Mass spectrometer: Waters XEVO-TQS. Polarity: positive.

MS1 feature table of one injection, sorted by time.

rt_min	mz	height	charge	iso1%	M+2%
4.31	150.232	3.1e6	-	-	-
4.31	149.464	3.1e6	-	-	-
4.31	137.815	3.0e6	-	-	-
4.31	159.321	2.7e6	-	-	-
4.31	142.743	2.6e6	-	-	-
4.31	207.005	2.3e6	-	-	-
4.31	134.615	2.0e6	-	-	-
4.31	88.915	1.8e6	-	-	-
4.31	129.686	1.7e6	-	-	-
4.33	446.192	3.6e6	-	-	-
4.33	445.808	3.3e6	-	-	-
4.33	445.616	2.9e6	-	-	-
4.33	139.159	2.7e6	-	-	-
4.33	163.801	2.6e6	-	-	-
4.33	121.174	2.4e6	-	-	-
4.33	129.878	2.2e6	-	-	-
4.33	177.882	2.0e6	-	-	-
4.33	121.750	2.0e6	-	-	-
4.33	129.814	1.9e6	-	-	-
4.34	446.128	3.4e6	-	-	-
4.34	175.514	3.3e6	-	-	-
4.34	446.320	3.3e6	-	-	-
4.34	160.409	2.9e6	-	-	-
4.34	191.515	2.7e6	-	-	-
4.34	124.758	2.7e6	-	-	-
4.34	256.865	2.5e6	-	-	-
4.34	446.256	2.4e6	-	-	-
4.34	124.950	2.3e6	-	-	-
4.34	167.065	2.0e6	-	-	-
4.34	445.680	1.7e6	-	-	-
4.36	164.057	3.0e6	-	-	-
4.36	445.872	3.0e6	-	-	-
4.36	137.559	2.8e6	-	-	-
4.36	138.007	2.8e6	-	-	-
4.36	150.296	2.6e6	-	-	-
4.36	149.336	2.5e6	-	-	-
4.36	122.198	2.3e6	-	-	-
4.36	131.735	2.2e6	-	-	-
4.36	278.370	1.9e6	-	-	-
4.36	124.566	1.8e6	-	-	-
